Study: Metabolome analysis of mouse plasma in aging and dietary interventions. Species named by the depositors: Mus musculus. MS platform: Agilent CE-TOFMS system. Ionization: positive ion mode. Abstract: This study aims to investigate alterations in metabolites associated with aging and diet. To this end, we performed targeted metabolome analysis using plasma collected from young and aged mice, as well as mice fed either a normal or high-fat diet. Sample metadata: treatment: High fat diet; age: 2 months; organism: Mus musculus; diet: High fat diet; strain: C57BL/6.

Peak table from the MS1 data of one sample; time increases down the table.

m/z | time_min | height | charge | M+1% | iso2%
83.149 | 28.88 | 2.5e3 | - | - | -
66.160 | 28.89 | 1.3e4 | - | - | -
64.018 | 28.89 | 2.6e3 | - | - | -
68.075 | 28.89 | 2.6e3 | - | - | -
129.033 | 28.90 | 1.1e4 | - | - | -
147.041 | 28.90 | 8.3e3 | - | - | -
66.328 | 28.92 | 6.5e3 | - | - | -
66.390 | 28.92 | 6.0e3 | - | - | -
66.230 | 28.93 | 8.6e3 | - | - | -
66.019 | 28.94 | 8.5e3 | - | - | -
201.117 | 28.94 | 2.3e3 | - | - | -
182.032 | 28.96 | 3.1e3 | - | - | -
66.181 | 28.98 | 1.2e4 | - | - | -
162.995 | 29.00 | 4.7e3 | - | - | -
487.358 | 29.00 | 2.9e3 | - | - | -
101.012 | 29.00 | 2.8e3 | - | - | -
64.023 | 29.02 | 2.4e3 | - | - | -
65.921 | 29.03 | 9.8e3 | - | - | -
93.049 | 29.04 | 3.4e3 | - | - | -
125.043 | 29.04 | 2.6e3 | - | - | -
65.743 | 29.05 | 1.3e4 | - | - | -
66.573 | 29.06 | 4.7e3 | - | - | -
51.106 | 29.06 | 2.3e3 | - | - | -
65.967 | 29.08 | 9.0e3 | - | - | -
66.024 | 29.08 | 8.9e3 | - | - | -
64.019 | 29.09 | 2.9e3 | - | - | -
66.851 | 29.10 | 3.4e3 | - | - | -
182.038 | 29.10 | 2.7e3 | - | - | -
223.102 | 29.10 | 2.3e3 | - | - | -
55.037 | 29.12 | 9.6e3 | - | - | -
97.171 | 29.12 | 5.3e3 | - | - | -
487.358 | 29.12 | 2.9e3 | - | - | -
67.398 | 29.12 | 2.5e3 | - | - | -
83.149 | 29.12 | 2.5e3 | - | - | -
67.446 | 29.14 | 2.4e3 | - | - | -
66.253 | 29.15 | 7.3e3 | - | - | -
162.990 | 29.15 | 3.6e3 | - | - | -
66.181 | 29.18 | 1.3e4 | - | - | -
66.968 | 29.18 | 3.2e3 | - | - | -
67.294 | 29.18 | 2.8e3 | - | - | -
67.427 | 29.19 | 2.6e3 | - | - | -
66.324 | 29.23 | 6.6e3 | - | - | -
66.813 | 29.23 | 3.7e3 | - | - | -
413.330 | 29.23 | 3.0e3 | - | - | -
203.083 | 29.24 | 2.4e3 | - | - | -
68.021 | 29.25 | 4.0e3 | - | - | -
66.874 | 29.26 | 3.4e3 | - | - | -
251.073 | 29.26 | 2.8e3 | - | - | -
66.681 | 29.27 | 4.1e3 | - | - | -
97.202 | 29.27 | 2.4e3 | - | - | -
66.521 | 29.29 | 5.0e3 | - | - | -
311.254 | 29.29 | 4.9e3 | - | - | -
66.775 | 29.29 | 3.8e3 | - | - | -
64.985 | 29.30 | 2.7e3 | - | - | -
68.072 | 29.30 | 2.6e3 | - | - | -
68.075 | 29.37 | 2.8e3 | - | - | -
162.990 | 29.38 | 4.0e3 | - | - | -
93.050 | 29.44 | 3.7e3 | - | - | -
385.290 | 29.44 | 2.6e3 | - | - | -
83.035 | 29.44 | 2.3e3 | - | - | -
66.931 | 29.45 | 3.1e3 | - | - | -
182.032 | 29.45 | 3.0e3 | - | - | -
93.053 | 29.46 | 3.6e3 | - | - | -
116.996 | 29.47 | 6.1e3 | - | - | -
107.069 | 29.47 | 3.4e3 | - | - | -
165.008 | 29.48 | 2.9e3 | - | - | -
93.049 | 29.50 | 3.7e3 | - | - | -
68.017 | 29.54 | 3.8e3 | - | - | -
66.160 | 29.55 | 1.2e4 | - | - | -
66.028 | 29.56 | 8.5e3 | - | - | -
487.358 | 29.56 | 3.0e3 | - | - | -
83.149 | 29.56 | 2.6e3 | - | - | -
413.323 | 29.57 | 3.9e3 | - | - | -
66.361 | 29.62 | 6.2e3 | - | - | -
68.071 | 29.63 | 2.7e3 | - | - | -
55.037 | 29.64 | 1.0e4 | - | - | -
487.365 | 29.64 | 3.3e3 | - | - | -
385.290 | 29.64 | 2.7e3 | - | - | -
162.990 | 29.67 | 4.8e3 | - | - | -
87.081 | 29.67 | 2.5e3 | - | - | -
84.962 | 29.68 | 3.0e3 | - | - | -
67.011 | 29.68 | 3.0e3 | - | - | -
68.018 | 29.69 | 4.0e3 | - | - | -
66.973 | 29.69 | 3.1e3 | - | - | -
67.171 | 29.70 | 3.3e3 | - | - | -
182.033 | 29.73 | 2.6e3 | - | - | -
183.215 | 29.73 | 2.6e3 | - | - | -
487.358 | 29.73 | 2.6e3 | - | - | -
443.334 | 29.76 | 4.6e3 | - | - | -
66.024 | 29.77 | 8.5e3 | - | - | -
66.253 | 29.77 | 7.9e3 | - | - | -
66.888 | 29.77 | 3.3e3 | - | - | -
487.365 | 29.77 | 2.8e3 | - | - | -
66.160 | 29.78 | 1.3e4 | - | - | -
66.314 | 29.78 | 6.5e3 | - | - | -
162.995 | 29.79 | 4.5e3 | - | - | -
182.038 | 29.82 | 2.6e3 | - | - | -
66.464 | 29.83 | 5.3e3 | - | - | -
125.039 | 29.83 | 3.0e3 | - | - | -
87.082 | 29.83 | 2.4e3 | - | - | -
67.351 | 29.84 | 2.4e3 | - | - | -
66.719 | 29.85 | 4.0e3 | - | - | -
66.615 | 29.87 | 4.5e3 | - | - | -
311.260 | 29.89 | 4.2e3 | - | - | -
67.025 | 29.90 | 3.3e3 | - | - | -
67.171 | 29.92 | 3.5e3 | - | - | -
197.229 | 29.92 | 2.4e3 | - | - | -
487.358 | 29.93 | 3.3e3 | - | - | -
297.238 | 29.93 | 2.6e3 | - | - | -
116.996 | 29.94 | 4.5e3 | - | - | -
66.648 | 29.94 | 4.4e3 | - | - | -
66.808 | 29.94 | 3.5e3 | - | - | -
93.053 | 29.94 | 3.5e3 | - | - | -
67.209 | 29.95 | 3.0e3 | - | - | -
87.080 | 29.95 | 2.5e3 | - | - | -
83.149 | 29.95 | 2.5e3 | - | - | -
64.905 | 29.95 | 2.4e3 | - | - | -
66.516 | 29.96 | 5.4e3 | - | - | -
66.912 | 29.96 | 3.6e3 | - | - | -
66.573 | 29.97 | 4.7e3 | - | - | -
66.964 | 29.98 | 3.2e3 | - | - | -
182.032 | 30.03 | 3.3e3 | - | - | -
165.014 | 30.04 | 2.7e3 | - | - | -
68.998 | 30.05 | 5.6e3 | - | - | -
93.049 | 30.06 | 3.4e3 | - | - | -
487.365 | 30.08 | 3.0e3 | - | - | -
51.106 | 30.09 | 2.4e3 | - | - | -
66.484 | 30.10 | 5.2e3 | - | - | -
66.502 | 30.10 | 5.1e3 | - | - | -
66.983 | 30.10 | 3.1e3 | - | - | -
97.211 | 30.12 | 2.3e3 | - | - | -
68.020 | 30.13 | 4.0e3 | - | - | -
67.219 | 30.13 | 2.9e3 | - | - | -
165.008 | 30.13 | 2.7e3 | - | - | -
355.280 | 30.14 | 6.4e3 | - | - | -
101.009 | 30.16 | 2.9e3 | - | - | -
487.362 | 30.16 | 2.8e3 | - | - | -
297.238 | 30.17 | 2.7e3 | - | - | -
165.015 | 30.18 | 2.7e3 | - | - | -
164.984 | 30.18 | 2.5e3 | - | - | -
93.053 | 30.19 | 3.2e3 | - | - | -
83.149 | 30.20 | 2.5e3 | - | - | -
487.358 | 30.22 | 2.6e3 | - | - | -
65.864 | 30.23 | 1.1e4 | - | - | -
107.069 | 30.23 | 3.6e3 | - | - | -
55.037 | 30.25 | 1.0e4 | - | - | -
311.254 | 30.25 | 4.6e3 | - | - | -
67.002 | 30.26 | 3.4e3 | - | - | -
385.297 | 30.26 | 2.4e3 | - | - | -
66.230 | 30.28 | 8.0e3 | - | - | -
107.072 | 30.29 | 3.5e3 | - | - | -
67.436 | 30.30 | 2.3e3 | - | - | -
223.107 | 30.30 | 2.3e3 | - | - | -
311.260 | 30.34 | 4.4e3 | - | - | -
385.290 | 30.34 | 2.9e3 | - | - | -
66.916 | 30.35 | 3.4e3 | - | - | -
93.050 | 30.35 | 3.3e3 | - | - | -
66.898 | 30.37 | 3.2e3 | - | - | -
67.181 | 30.38 | 3.2e3 | - | - | -
66.159 | 30.40 | 1.2e4 | - | - | -
68.021 | 30.40 | 3.8e3 | - | - | -
67.162 | 30.40 | 3.3e3 | - | - | -
183.215 | 30.40 | 2.6e3 | - | - | -
311.254 | 30.43 | 4.4e3 | - | - | -
137.032 | 30.43 | 2.7e3 | - | - | -
355.287 | 30.44 | 5.9e3 | - | - | -
487.358 | 30.44 | 3.0e3 | - | - | -
165.007 | 30.44 | 2.6e3 | - | - | -
66.343 | 30.45 | 6.6e3 | - | - | -
66.371 | 30.45 | 6.1e3 | - | - | -
65.967 | 30.49 | 9.2e3 | - | - | -
162.995 | 30.49 | 3.6e3 | - | - | -
385.297 | 30.49 | 2.5e3 | - | - | -
116.996 | 30.50 | 4.6e3 | - | - | -
64.019 | 30.50 | 3.0e3 | - | - | -
68.076 | 30.50 | 2.7e3 | - | - | -
68.017 | 30.55 | 3.8e3 | - | - | -
66.907 | 30.57 | 3.3e3 | - | - | -
67.341 | 30.57 | 2.5e3 | - | - | -
66.159 | 30.58 | 1.2e4 | - | - | -
182.037 | 30.58 | 2.6e3 | - | - | -
162.990 | 30.59 | 3.8e3 | - | - | -
165.008 | 30.60 | 2.6e3 | - | - | -
83.149 | 30.60 | 2.5e3 | - | - | -
116.996 | 30.62 | 5.8e3 | - | - | -
135.028 | 30.62 | 4.1e3 | - | - | -
67.313 | 30.62 | 2.6e3 | - | - | -
101.009 | 30.62 | 2.6e3 | - | - | -
153.007 | 30.63 | 7.2e3 | - | - | -
219.054 | 30.63 | 4.9e3 | - | - | -
84.962 | 30.63 | 3.0e3 | - | - | -
87.082 | 30.63 | 2.7e3 | - | - | -
84.077 | 30.63 | 2.4e3 | - | - | -
166.065 | 30.63 | 2.4e3 | - | - | -
65.935 | 30.64 | 9.6e3 | - | - | -
66.785 | 30.64 | 3.7e3 | - | - | -
487.365 | 30.64 | 2.7e3 | - | - | -
65.719 | 30.65 | 1.4e4 | - | - | -
66.709 | 30.65 | 4.1e3 | - | - | -
68.022 | 30.65 | 3.7e3 | - | - | -
